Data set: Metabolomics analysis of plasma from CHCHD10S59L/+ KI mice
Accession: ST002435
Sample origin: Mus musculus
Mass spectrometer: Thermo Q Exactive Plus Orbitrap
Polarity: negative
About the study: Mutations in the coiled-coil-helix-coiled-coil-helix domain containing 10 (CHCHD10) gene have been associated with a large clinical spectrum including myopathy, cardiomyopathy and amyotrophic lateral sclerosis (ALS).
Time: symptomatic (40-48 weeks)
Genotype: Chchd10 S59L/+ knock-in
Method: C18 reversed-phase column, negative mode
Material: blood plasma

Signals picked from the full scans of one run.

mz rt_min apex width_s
395.122 11.35 8.0e4 3
338.234 11.35 7.6e4 4
437.089 11.35 7.1e4 3
163.977 11.35 5.8e4 30
112.953 11.35 5.5e4 7
251.166 11.35 5.3e4 2
609.114 11.36 8.4e4 3
213.113 11.36 6.7e4 4
314.198 11.36 6.2e4 7
293.176 11.37 2.6e5 3
309.171 11.37 1.3e5 3
115.886 11.37 5.4e4 7
231.160 11.37 5.3e4 5
146.923 11.38 1.3e5 26
343.213 11.38 1.2e5 8
363.180 11.38 6.6e4 4
361.164 11.38 6.6e4 5
353.198 11.38 6.0e4 3
445.245 11.38 5.3e4 9
327.180 11.39 1.7e5 4
356.245 11.39 1.4e5 3
287.151 11.39 1.2e5 5
324.883 11.39 6.4e4 3
100.925 11.39 2.8e5 21
359.208 11.39 2.0e5 8
345.192 11.39 9.4e4 8
294.180 11.39 5.6e4 3
391.211 11.40 8.0e4 3
395.167 11.40 6.1e4 4
559.276 11.40 5.3e4 2
84.989 11.41 2.3e5 149
131.034 11.41 2.8e5 124
179.107 11.41 1.3e5 4
412.232 11.41 7.3e4 3
340.213 11.42 1.8e5 3
239.159 11.42 1.1e5 3
285.165 11.42 1.7e5 3
114.989 11.43 2.1e5 51
300.219 11.43 1.0e5 3
360.141 11.43 8.5e4 4
131.946 11.43 5.3e4 56
292.154 11.43 2.5e5 4
357.193 11.43 9.6e4 4
317.197 11.43 5.7e4 8
408.201 11.43 5.6e4 2
327.218 11.44 2.7e5 4
331.213 11.44 2.0e5 4
258.171 11.44 1.0e5 3
467.188 11.44 6.0e4 3
230.986 11.44 2.6e5 7
367.174 11.44 2.1e5 3
269.176 11.44 1.4e5 4
399.201 11.44 1.1e5 4
294.983 11.44 6.7e4 8
395.206 11.44 6.3e4 5
345.055 11.44 5.3e4 6
268.164 11.45 7.4e4 8
313.239 11.45 5.5e4 2
115.886 11.45 5.4e4 6
328.222 11.46 5.8e4 4
342.229 11.47 2.3e5 4
301.203 11.47 9.8e4 4
385.224 11.47 5.6e4 8
443.295 11.48 5.8e4 20
463.088 11.48 1.7e5 3
335.148 11.48 1.3e5 9
531.076 11.48 1.2e5 3
223.170 11.48 1.0e5 8
112.997 11.48 9.7e4 3
599.063 11.48 8.5e4 3
263.106 11.48 7.4e4 2
343.086 11.48 6.7e4 2
469.105 11.48 2.7e5 3
225.149 11.48 1.9e5 3
537.093 11.48 1.1e5 3
365.068 11.48 1.0e5 3
269.188 11.48 6.5e4 24
323.100 11.48 6.4e4 4
605.081 11.48 6.3e4 3
413.073 11.48 5.9e4 3
356.245 11.49 1.2e5 4
391.089 11.49 6.9e4 2
115.952 11.49 6.2e4 11
253.145 11.49 5.4e4 6
345.086 11.49 5.7e4 3
303.218 11.50 1.6e5 5
284.224 11.50 2.5e5 3
258.916 11.50 1.5e5 65
402.121 11.50 1.1e5 3
415.172 11.50 9.5e4 5
401.219 11.51 6.9e4 4
415.234 11.51 5.5e4 6
419.167 11.51 9.2e4 6
439.889 11.51 5.5e4 18
255.160 11.52 1.2e5 5
338.234 11.52 6.9e4 3
323.223 11.52 8.0e4 3
116.915 11.53 6.1e4 6
115.887 11.53 5.5e4 3
295.154 11.54 1.7e5 6
242.082 11.54 1.3e5 3
309.208 11.54 5.3e4 16
385.235 11.54 5.6e4 4
235.170 11.55 8.5e4 3
115.886 11.56 5.3e4 5
312.219 11.56 8.0e4 3
459.261 11.56 6.0e4 5
228.160 11.57 2.2e5 4
431.229 11.57 2.0e5 3
416.375 11.57 8.0e4 4
296.149 11.57 5.8e4 2
305.180 11.57 9.1e4 4
395.167 11.57 5.8e4 4
483.297 11.57 5.6e4 3
115.907 11.58 1.2e5 2
112.973 11.58 1.2e5 3
341.196 11.58 1.5e5 4
327.180 11.58 1.1e5 4
274.211 11.58 9.1e4 4
409.184 11.58 7.8e4 2
285.171 11.58 6.4e4 7
112.953 11.58 5.8e4 9
303.218 11.59 2.5e5 3
321.209 11.59 6.6e4 6
338.196 11.60 2.4e5 3
150.947 11.60 5.5e4 14
92.928 11.60 1.7e5 121
339.200 11.60 1.1e5 5
269.138 11.60 8.8e4 4
316.185 11.60 1.4e5 4
371.207 11.60 6.9e4 5
297.168 11.61 1.5e5 3
301.239 11.61 1.1e5 5
406.183 11.61 8.2e4 3
370.887 11.61 5.8e4 22
307.192 11.61 6.0e4 10
255.122 11.62 1.2e5 9
356.245 11.62 9.6e4 6
365.156 11.62 7.4e4 3
283.192 11.63 1.3e5 3
115.887 11.63 5.8e4 6
419.167 11.64 1.6e5 3
294.139 11.64 6.7e4 4
413.150 11.64 5.5e4 3
373.224 11.65 8.9e4 16
327.218 11.65 1.6e5 11
287.187 11.65 9.5e4 8
297.208 11.65 7.1e4 3
387.240 11.66 1.5e5 3
420.251 11.66 1.1e5 4
487.154 11.66 7.2e4 3
530.867 11.66 6.9e4 14
313.165 11.66 5.8e4 3
492.355 11.67 1.5e5 3
625.372 11.67 5.7e4 11
349.202 11.67 5.4e4 7
245.176 11.67 1.9e5 4
213.149 11.67 1.5e5 3
208.098 11.67 1.4e5 4
227.967 11.68 5.4e4 10
301.202 11.68 1.1e5 8
296.617 11.69 5.5e4 8
309.133 11.69 7.6e4 4
281.138 11.69 6.9e4 2
234.912 11.69 6.1e4 9
411.239 11.69 5.8e4 6
780.827 11.69 5.7e4 2
289.088 11.70 7.6e4 3
241.072 11.70 6.8e4 12
587.308 11.70 6.7e4 3
365.219 11.71 1.1e5 3
191.946 11.71 5.9e4 13
320.891 11.71 7.9e4 3
349.143 11.71 6.3e4 7
251.165 11.72 1.4e5 4
301.166 11.72 1.3e5 6
598.855 11.72 5.6e4 18
313.203 11.72 1.8e5 5
407.217 11.72 5.8e4 3
115.886 11.72 5.8e4 5
457.282 11.72 5.5e4 3
385.235 11.73 1.5e5 4
274.211 11.73 1.1e5 4
271.192 11.73 9.2e4 3
345.229 11.73 1.4e5 6
381.190 11.73 5.5e4 12
257.049 11.73 7.8e4 2
115.907 11.74 1.2e5 2
112.972 11.74 1.1e5 2
238.181 11.74 9.3e4 3
342.229 11.74 8.5e4 4
61.987 11.74 2.6e5 83
283.192 11.74 1.4e5 8
340.222 11.74 8.2e4 6
312.219 11.75 1.1e5 3
419.167 11.75 1.5e5 4
415.234 11.75 6.2e4 8
315.218 11.76 1.9e5 3
331.249 11.76 8.6e4 5
146.923 11.77 1.6e5 38
827.004 11.77 1.4e5 4
487.154 11.77 8.1e4 3
165.978 11.78 6.4e4 3
345.192 11.78 5.5e4 8
433.182 11.78 1.7e5 4
189.931 11.78 9.2e4 93
399.251 11.78 7.6e4 2
323.223 11.78 7.0e4 5
269.176 11.79 1.6e5 4
298.239 11.79 1.3e5 4
501.170 11.79 8.0e4 3
427.165 11.79 6.5e4 4
239.165 11.79 5.8e4 9
359.172 11.79 1.0e5 4
477.104 11.79 6.2e4 3
551.108 11.79 5.7e4 1
415.133 11.80 2.5e5 3
341.129 11.80 1.5e5 3
341.161 11.80 1.3e5 4
409.116 11.80 1.0e5 3
483.121 11.80 9.3e4 3
339.912 11.80 5.5e4 16
320.887 11.80 5.4e4 3
523.262 11.80 2.2e5 3
377.257 11.80 1.1e5 3
591.250 11.80 8.3e4 3
115.886 11.81 5.5e4 7
115.907 11.82 1.2e5 1
456.278 11.82 1.0e5 4
493.420 11.82 6.3e4 9
376.904 11.82 5.5e4 25
270.172 11.82 8.6e4 4
343.297 11.82 7.4e4 4
148.949 11.82 5.9e4 28
476.877 11.83 6.1e4 3
472.831 11.83 5.9e4 50
266.104 11.83 8.7e4 3
474.880 11.83 8.1e4 2
407.265 11.83 7.3e4 3
174.926 11.83 6.1e4 17
145.941 11.83 6.0e4 24
318.905 11.83 5.3e4 2
353.197 11.83 5.3e4 6
428.874 11.84 7.2e4 3
138.019 11.84 5.4e4 24
161.979 11.84 5.9e4 28
333.136 11.85 1.4e5 39
320.891 11.85 6.7e4 6
331.213 11.85 5.7e4 4
370.260 11.87 1.4e5 4
601.324 11.87 1.0e5 3
360.975 11.87 5.3e4 3
599.321 11.87 2.1e5 67
253.181 11.88 1.6e5 3
369.229 11.88 1.0e5 4
317.234 11.88 8.2e4 5
324.218 11.89 7.0e4 4
372.276 11.89 6.2e4 3
417.181 11.89 5.5e4 3
284.224 11.89 1.3e5 3
491.186 11.89 9.9e4 4
485.169 11.89 6.4e4 3
309.208 11.89 5.8e4 10
423.198 11.89 2.4e5 3
222.950 11.90 5.4e4 6
392.185 11.91 8.6e4 4
631.129 11.91 8.5e4 2
441.142 11.91 6.1e4 3
427.165 11.91 1.7e5 3
384.276 11.91 8.9e4 3
151.039 11.91 5.3e4 2
495.153 11.92 1.8e5 2
373.155 11.92 1.2e5 2
637.145 11.92 7.0e4 3
341.234 11.92 5.6e4 12
379.172 11.92 2.4e5 4
569.157 11.92 1.5e5 3
563.141 11.92 9.8e4 3
320.887 11.92 6.0e4 3
137.023 11.93 6.1e4 18
401.255 11.93 1.2e5 7
301.202 11.93 8.8e4 8
447.160 11.93 7.9e4 4
100.925 11.94 2.6e5 20
104.953 11.95 2.8e5 287
296.617 11.95 6.4e4 12
90.026 11.95 5.6e4 27
299.223 11.95 5.4e4 10
163.977 11.95 5.4e4 13
330.900 11.95 2.0e5 134
283.153 11.95 1.7e5 3
259.192 11.96 8.6e4 7
351.141 11.96 6.5e4 3
293.180 11.96 5.9e4 10
269.138 11.97 1.0e5 9
320.891 11.97 7.5e4 9
413.255 11.97 5.7e4 3
394.891 11.98 2.1e5 124
353.234 11.98 2.1e5 7
362.875 11.98 6.3e4 13
115.886 11.98 6.0e4 7
445.245 11.98 5.7e4 4
478.848 11.99 5.5e4 36
387.239 12.00 1.3e5 6
395.205 12.00 8.6e4 4
112.952 12.00 6.0e4 6
255.160 12.00 5.5e4 10
527.113 12.00 1.3e5 4
279.160 12.01 1.8e5 3
427.232 12.01 8.9e4 5
515.186 12.01 9.0e4 4
441.181 12.01 5.3e4 4
447.198 12.01 2.5e5 4
459.126 12.01 1.7e5 4
347.148 12.01 1.4e5 4
375.216 12.01 6.9e4 6
295.955 12.01 5.9e4 6
521.096 12.01 5.7e4 3
293.174 12.01 5.5e4 2
231.160 12.01 5.3e4 9
491.186 12.02 1.2e5 3
485.169 12.02 7.3e4 2
242.184 12.02 6.0e4 3
417.181 12.02 5.8e4 4
501.116 12.03 5.8e4 12
325.185 12.03 5.5e4 14
351.179 12.03 6.3e4 9
227.165 12.03 2.9e5 4
309.207 12.03 1.9e5 5
252.197 12.03 1.1e5 3
297.208 12.03 8.0e4 4
345.145 12.03 7.4e4 3
359.245 12.04 2.4e5 7
359.208 12.04 2.1e5 3
114.989 12.04 1.7e5 3
381.190 12.04 5.6e4 3
314.242 12.04 5.4e4 5
283.192 12.04 1.2e5 8
295.153 12.04 8.8e4 3
256.192 12.05 7.5e4 4
285.208 12.05 2.9e5 3
360.248 12.05 5.6e4 4
401.255 12.06 1.2e5 7
359.255 12.06 7.3e4 3
353.195 12.06 6.6e4 3
312.255 12.07 7.0e4 4
115.886 12.07 5.3e4 6
148.938 12.07 7.1e4 8
313.239 12.08 2.0e5 8
130.983 12.08 1.3e5 88
491.120 12.08 6.5e4 2
565.124 12.08 5.4e4 2
429.149 12.09 1.9e5 3
393.268 12.09 6.3e4 8
441.316 12.09 2.8e5 29
280.983 12.10 1.2e5 6
355.144 12.10 1.1e5 3
423.132 12.10 8.1e4 3
191.946 12.10 5.8e4 10
367.192 12.10 2.3e5 2
384.276 12.10 2.2e5 4
267.197 12.10 9.7e4 3
497.137 12.10 8.6e4 3
484.366 12.10 8.3e4 19
277.158 12.10 7.6e4 3
273.198 12.10 6.2e4 2
666.061 12.10 6.1e4 19
468.897 12.10 5.9e4 9
365.141 12.11 2.3e5 51
442.319 12.11 9.2e4 23
344.979 12.11 1.2e5 6
255.070 12.13 1.7e5 6
302.242 12.13 9.0e4 4
163.977 12.13 5.6e4 11
296.617 12.13 5.4e4 6
483.363 12.13 2.0e5 30
369.227 12.13 1.4e5 2
205.035 12.13 6.5e4 5
383.177 12.13 5.7e4 3
299.223 12.13 5.5e4 11
413.120 12.14 1.5e5 2
149.045 12.14 5.7e4 7
115.886 12.14 5.7e4 8
341.234 12.15 1.2e5 7
262.912 12.15 1.1e5 22
112.953 12.15 5.9e4 8
662.825 12.15 5.6e4 8
239.129 12.16 5.9e4 4
566.904 12.16 5.5e4 5
433.128 12.16 9.0e4 16
433.183 12.16 7.2e4 3
572.852 12.16 6.5e4 21
130.928 12.16 6.1e4 2
343.995 12.16 5.8e4 6
221.154 12.17 2.4e5 3
339.145 12.17 7.0e4 2
830.592 12.17 5.5e4 3
117.924 12.17 2.8e5 19
322.887 12.18 1.5e5 59
387.115 12.18 1.2e5 21
